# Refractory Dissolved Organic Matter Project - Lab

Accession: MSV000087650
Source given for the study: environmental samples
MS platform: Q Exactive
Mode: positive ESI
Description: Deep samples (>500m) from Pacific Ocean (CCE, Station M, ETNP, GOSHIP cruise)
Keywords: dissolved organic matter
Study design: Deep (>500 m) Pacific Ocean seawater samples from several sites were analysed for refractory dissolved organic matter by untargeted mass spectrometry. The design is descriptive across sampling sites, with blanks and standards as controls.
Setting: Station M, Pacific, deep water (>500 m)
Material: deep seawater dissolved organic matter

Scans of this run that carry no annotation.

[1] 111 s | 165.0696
165.069 100
147.080 2
147.053 1
141.065 1
137.095 2
137.059 1
123.080 1
119.085 1
109.101 1
109.064 1

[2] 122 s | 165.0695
165.069 100
152.025 1
149.997 1
147.079 1
147.043 1
137.095 2
137.059 2
123.079 1
119.085 1

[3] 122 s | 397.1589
397.161 100
379.152 28
379.109 29
365.134 12
365.098 8
361.140 13
361.100 16
351.154 11
351.115 23
347.125 7
337.140 7
337.097 11
335.125 8
333.144 7
333.105 15
319.095 11
307.129 5
305.114 8

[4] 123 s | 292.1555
292.154 100
275.136 1
275.102 1
274.144 2
274.104 5
274.072 1
264.122 1
260.126 1
260.091 2
246.112 3
246.076 2
232.096 2
218.081 2
160.157 1
149.189 1
88.101 1
55.000 1
51.073 1

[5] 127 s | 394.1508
378.120 15
377.172 19
377.135 100
377.094 40
363.118 48
359.159 11
359.121 25
350.124 13
349.139 54
349.101 31
345.108 18
335.124 23
333.144 18
331.124 20
331.087 15
321.143 13
321.107 19
317.112 23

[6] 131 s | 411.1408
393.170 65
393.127 100
379.151 29
379.116 47
375.120 36
365.135 81
365.097 22
361.104 37
351.116 53
349.142 15
347.126 44
337.104 22
333.108 48
330.098 15
319.128 20
304.118 15
217.085 15
75.990 15

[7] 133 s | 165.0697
165.069 100
152.030 1
147.081 2
137.094 1
137.059 2
123.079 1
123.043 1

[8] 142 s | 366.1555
350.125 16
349.179 18
349.140 100
349.102 62
335.124 46
335.087 16
332.113 15
331.129 23
321.145 39
321.107 43
317.114 18
307.129 25
307.092 18
305.151 15
304.119 15
303.131 15
303.092 14
293.113 16

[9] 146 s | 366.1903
350.123 21
349.176 21
349.139 100
349.101 59
335.123 68
335.086 20
331.125 26
322.126 12
321.145 44
321.107 44
317.112 18
307.128 31
307.091 16
305.112 13
303.095 18
293.115 25
289.117 16
289.081 11

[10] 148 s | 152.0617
152.061 100
134.060 1
124.076 1
124.038 1
110.060 1

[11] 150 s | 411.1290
411.131 100
393.173 35
393.124 54
379.153 20
379.113 32
375.157 17
365.134 31
361.142 13
361.104 23
351.158 18
351.119 29
347.161 11
347.122 20
337.139 13
333.108 22
329.105 16
319.125 14
319.090 12

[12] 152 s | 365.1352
365.131 100
348.106 3
347.159 12
347.122 25
347.084 3
337.140 6
333.143 7
333.107 11
329.110 4
320.111 3
319.161 3
319.126 15
319.086 3
315.095 6
305.112 9
303.132 4
301.113 3
287.101 4

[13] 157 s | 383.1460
366.194 45
366.152 88
366.116 100
352.098 60
348.146 36
348.111 38
338.118 44
334.130 28
334.089 38
324.106 44
320.115 64
310.094 25
306.099 50
292.119 25
288.088 24
278.102 26
199.061 38
139.039 30

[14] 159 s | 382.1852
365.172 33
365.134 100
365.098 15
351.155 21
351.118 77
347.124 29
337.139 51
337.104 16
333.145 13
333.107 39
323.124 36
319.126 21
309.144 15
309.108 20
305.114 39
295.129 14
293.149 17
247.097 13

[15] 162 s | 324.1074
308.114 23
307.168 27
307.130 100
307.095 13
297.144 23
293.151 17
293.114 51
290.103 14
289.118 17
280.116 31
279.134 43
279.099 13
278.139 15
275.102 13
265.118 26
262.106 30
261.123 12
251.104 16

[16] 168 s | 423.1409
405.171 79
405.123 100
391.154 40
391.108 62
387.154 22
387.116 27
377.172 18
377.132 55
373.139 17
373.101 36
363.153 19
363.116 53
361.136 19
359.113 29
345.106 37
341.102 19
333.143 17
331.127 20

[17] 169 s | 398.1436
381.171 63
381.132 100
371.162 28
371.120 31
367.151 32
367.116 69
363.159 34
353.139 69
349.142 43
349.103 56
339.122 65
335.127 48
325.143 35
325.107 48
321.110 56
303.098 30
201.130 21
95.049 22

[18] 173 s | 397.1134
380.176 93
380.129 100
380.097 30
366.114 85
362.161 32
362.126 52
353.137 25
352.140 44
352.106 32
348.105 59
338.124 55
338.090 25
334.130 40
324.110 26
320.114 70
316.120 41
306.099 39
302.104 29

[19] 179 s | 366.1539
350.125 15
349.179 20
349.141 100
349.103 25
335.161 13
335.125 77
335.088 15
331.124 14
322.129 14
321.144 43
321.106 20
317.113 28
307.129 41
304.118 12
303.129 15
293.113 25
289.119 21
261.077 10

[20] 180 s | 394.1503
378.154 14
377.171 38
377.131 100
363.155 31
363.117 84
359.119 24
350.124 13
349.136 47
345.142 15
345.106 34
335.121 48
333.143 14
331.124 19
321.106 15
317.110 35
305.148 13
303.092 13
289.115 15

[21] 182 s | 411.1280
394.192 48
394.148 100
394.112 28
380.130 54
376.138 36
366.153 46
366.111 38
362.124 54
362.087 32
352.138 31
352.104 36
348.145 41
348.110 44
334.128 37
334.093 47
320.113 30
316.118 38
306.097 28

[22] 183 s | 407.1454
407.140 100
389.173 18
389.132 24
379.148 4
375.155 9
375.117 17
371.121 7
363.152 5
361.136 16
357.143 6
357.106 6
347.158 4
347.120 14
345.138 6
343.122 8
333.107 7
329.111 8
315.127 5

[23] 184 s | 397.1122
380.170 80
380.132 100
366.159 47
366.115 82
363.108 25
362.160 28
362.123 36
352.139 58
348.142 27
348.104 61
338.123 47
334.128 46
324.107 27
320.113 68
320.077 25
306.099 26
302.102 30
288.122 27

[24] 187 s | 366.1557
350.125 16
349.177 23
349.138 100
349.103 18
335.159 13
335.124 93
331.127 19
322.128 15
321.142 34
321.107 18
317.115 26
307.127 46
306.132 10
304.117 13
303.128 16
293.110 25
289.119 16
277.118 10

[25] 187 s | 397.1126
380.174 88
380.128 100
366.120 100
362.160 28
362.124 53
352.138 65
348.143 28
348.109 51
338.123 63
334.128 36
330.099 27
324.108 33
320.111 64
306.134 32
306.096 38
302.104 35
292.117 32
289.110 27

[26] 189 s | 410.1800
393.171 96
393.122 71
379.152 100
379.109 75
375.157 30
375.117 31
365.172 37
365.134 69
361.135 44
361.104 48
351.158 33
351.120 47
347.122 54
337.141 44
337.105 35
333.144 29
333.106 55
305.111 34

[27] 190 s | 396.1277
378.190 39
378.151 85
378.116 100
364.141 52
364.103 90
360.143 33
360.108 29
350.160 37
350.124 69
346.129 26
346.092 42
336.145 28
336.107 70
332.149 30
332.113 43
318.093 45
304.119 44
290.102 35

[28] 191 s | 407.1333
407.138 100
389.172 22
389.131 24
379.153 5
375.153 14
375.116 16
371.122 4
363.153 5
361.139 17
357.147 5
357.108 8
347.123 18
345.142 5
343.124 8
333.145 6
333.106 5
329.111 10
315.130 6

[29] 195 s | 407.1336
407.137 100
389.170 16
389.133 27
375.157 11
375.118 21
371.120 5
362.161 5
361.136 17
357.107 7
347.161 4
347.123 16
345.143 5
343.122 9
333.143 8
333.106 5
329.111 11
301.111 5
255.103 5

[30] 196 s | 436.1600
419.189 66
419.138 100
405.174 47
405.124 95
401.128 41
391.147 65
387.115 38
377.132 69
376.137 23
375.146 21
373.135 49
363.155 27
363.119 34
359.121 59
349.137 22
345.140 21
345.103 23
331.118 34

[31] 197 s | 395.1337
395.137 100
377.172 21
377.131 34
363.158 18
363.121 37
359.121 7
349.140 21
345.147 6
345.109 16
335.162 7
335.124 19
333.144 6
331.128 10
321.146 8
321.109 9
317.113 16
303.095 6
289.113 6

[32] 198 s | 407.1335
389.173 68
389.130 100
375.156 44
375.117 84
371.117 20
361.136 62
357.145 24
357.109 26
349.183 17
347.122 61
345.141 23
343.122 28
333.143 23
333.106 32
329.108 33
315.126 17
301.109 19
283.095 19

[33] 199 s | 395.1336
395.137 100
377.174 19
377.135 35
363.157 18
363.120 36
359.120 6
349.139 16
345.146 8
345.108 11
335.161 6
335.125 19
331.120 11
321.146 7
321.109 9
317.111 12
303.097 6
289.113 6
243.103 5

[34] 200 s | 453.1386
453.134 100
435.185 16
435.127 25
421.167 18
421.114 15
407.184 8
407.142 13
403.151 10
403.113 10
393.123 15
389.133 11
385.138 8
375.154 9
375.114 16
361.135 11
361.099 9
347.124 10
333.105 10

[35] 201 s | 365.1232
347.155 90
347.126 100
337.139 16
333.145 74
333.112 78
320.150 17
319.164 24
319.127 53
315.134 16
315.096 18
305.149 26
305.113 59
301.114 17
291.132 20
287.100 21
276.123 15
273.116 16
245.117 16

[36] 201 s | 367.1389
350.123 10
349.177 20
349.139 80
335.161 21
335.124 100
335.085 14
331.125 10
322.127 17
321.143 37
321.108 12
317.111 22
307.128 47
307.091 13
305.148 10
304.118 12
303.122 18
293.114 24
289.118 20

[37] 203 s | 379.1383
361.176 41
361.139 100
361.096 12
351.157 14
347.161 33
347.124 92
343.122 16
334.128 15
333.143 46
333.102 13
329.112 23
319.128 48
315.126 19
305.147 12
305.110 23
301.116 28
287.093 13
273.114 14

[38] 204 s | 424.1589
407.190 29
407.142 82
393.175 36
393.127 100
389.132 30
379.152 32
375.156 25
375.115 46
365.136 74
363.151 20
361.141 22
361.102 18
351.157 52
351.120 29
347.124 49
333.146 19
333.104 24
319.128 22

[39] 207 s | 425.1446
425.146 100
407.192 18
407.140 33
393.168 16
393.129 40
389.128 12
380.136 8
379.148 17
375.119 24
365.135 23
361.136 12
351.155 23
351.117 13
347.120 24
333.105 8
329.106 8
319.125 8
319.085 8

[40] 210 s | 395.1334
395.135 100
377.173 19
377.132 29
363.156 24
363.118 31
359.117 9
349.137 20
345.108 13
335.124 23
331.123 11
321.145 8
321.108 10
317.149 7
317.110 16
313.108 7
303.093 6
289.109 8
271.094 7

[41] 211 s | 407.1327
407.135 100
389.172 17
389.131 24
375.153 16
375.116 20
361.137 15
357.143 6
357.104 9
347.158 6
347.122 17
343.122 9
333.143 6
329.109 10
319.119 5
315.091 5
301.109 6
297.112 5
283.096 5

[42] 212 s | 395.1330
395.134 100
377.176 17
377.132 27
363.156 20
363.118 34
349.137 18
345.144 7
345.106 13
335.160 9
335.121 19
331.122 12
321.144 8
321.112 9
317.108 10
303.092 6
299.093 6
289.109 7
271.096 6

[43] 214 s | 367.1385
350.162 14
349.178 31
349.139 91
349.097 14
335.160 31
335.123 100
331.122 17
322.129 15
321.145 49
317.110 32
307.128 54
303.121 23
293.112 52
289.116 29
271.096 16
261.112 16
247.096 13
233.080 14

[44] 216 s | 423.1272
423.123 100
405.165 23
405.117 16
391.150 26
391.109 14
387.153 6
377.170 7
377.127 11
373.136 9
373.103 7
363.155 9
363.116 15
361.129 7
359.113 10
349.139 13
345.141 12
345.100 10
331.123 7

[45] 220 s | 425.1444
425.144 100
407.181 14
407.139 26
393.174 12
393.127 36
379.152 17
375.156 10
375.117 15
365.134 24
361.136 10
357.103 8
351.154 90
351.116 11
347.122 22
333.103 11
329.107 9
319.125 9
248.127 17

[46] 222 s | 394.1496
377.173 60
377.130 80
363.156 65
363.118 100
359.111 20
349.176 18
349.136 45
345.145 23
345.106 41
335.160 32
335.121 60
331.117 31
321.144 17
321.109 20
317.149 18
317.107 46
289.111 17
271.096 18

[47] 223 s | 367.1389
349.177 26
349.138 74
335.159 33
335.123 100
331.120 21
321.143 40
317.114 28
307.128 60
304.118 13
303.123 24
293.111 27
289.112 26
285.111 11
275.130 11
271.096 13
261.108 20
243.100 14
233.116 11

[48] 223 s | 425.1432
425.143 100
407.191 12
407.139 23
393.174 14
393.126 38
380.134 7
379.151 15
375.155 10
375.117 15
365.135 23
361.135 15
351.155 10
351.117 11
347.120 20
333.145 10
333.106 9
319.123 8
301.104 14

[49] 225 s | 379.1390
361.176 49
361.136 100
361.092 20
347.161 46
347.124 97
343.121 20
333.141 54
329.112 23
319.126 66
315.125 34
305.146 18
305.110 25
301.107 33
287.129 20
273.109 30
259.093 20
255.099 19
245.116 20

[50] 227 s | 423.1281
423.122 100
405.168 19
405.125 13
391.152 29
391.111 13
387.153 7
377.174 9
377.129 10
373.142 12
363.158 11
363.113 11
359.158 6
359.115 9
349.140 11
345.140 11
345.105 9
331.126 11
317.106 10

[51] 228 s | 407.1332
407.132 100
389.170 14
389.128 17
375.155 15
375.116 15
361.181 5
361.134 13
357.141 5
357.105 7
347.160 5
347.121 14
343.121 7
333.141 5
329.104 7
315.125 6
301.104 5
269.077 5
255.099 5

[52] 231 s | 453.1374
453.131 100
435.181 15
435.134 13
421.166 16
421.115 14
407.136 11
403.151 13
403.110 7
393.167 7
393.120 10
389.135 7
379.152 11
375.155 12
375.115 13
361.138 8
357.100 7
347.119 7
287.093 6

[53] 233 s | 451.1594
433.197 23
433.154 75
433.113 30
419.142 100
415.142 28
405.165 39
401.131 46
391.149 43
389.163 20
387.149 30
377.130 39
373.138 56
373.094 24
359.120 23
355.123 25
345.137 30
341.104 21
327.126 20

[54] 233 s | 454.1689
437.148 70
423.136 100
409.164 40
405.124 66
395.142 70
391.146 41
377.136 75
369.099 31
363.118 58
359.115 40
349.134 47
345.101 39
331.118 56
331.080 32
317.106 47
299.089 30
271.095 34
231.064 30

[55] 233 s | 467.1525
467.155 100
449.197 8
449.146 18
435.179 7
435.133 18
431.143 7
421.160 9
417.124 13
407.143 10
403.147 7
393.127 9
389.129 13
375.113 10
371.119 5
361.137 6
357.135 6
347.119 6
343.121 6

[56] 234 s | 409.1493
409.152 100
391.193 13
391.145 32
377.173 12
377.136 44
363.153 15
359.124 14
349.140 19
349.097 7
345.138 10
335.123 12
331.127 14
331.083 6
327.126 6
317.110 9
313.110 7
303.122 7
271.097 6

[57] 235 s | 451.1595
433.155 100
433.102 32
419.141 92
415.146 40
407.132 28
405.164 50
401.129 56
391.150 69
387.152 32
387.113 27
377.130 41
373.135 73
373.094 27
359.117 32
355.120 33
345.136 31
331.121 29
327.124 35

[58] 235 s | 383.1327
383.132 100
365.135 25
351.157 21
351.125 29
337.137 15
333.143 12
333.104 14
323.159 12
323.122 26
319.122 11
309.110 13
305.101 15
291.094 10
287.091 11
259.096 10
245.080 12
203.105 10
201.090 10

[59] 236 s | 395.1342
395.129 100
377.174 16
377.127 17
363.154 22
363.121 21
349.133 15
345.140 7
345.106 8
335.158 7
335.120 16
331.121 7
321.141 6
321.103 6
317.106 11
303.125 7
289.103 8
271.093 6
243.100 7

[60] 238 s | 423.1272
405.164 69
405.120 28
391.151 100
391.110 34
387.152 22
377.175 30
377.125 30
373.139 42
363.155 50
363.115 34
359.115 28
349.137 44
345.143 49
345.096 32
341.140 22
331.125 36
327.124 29
317.103 21
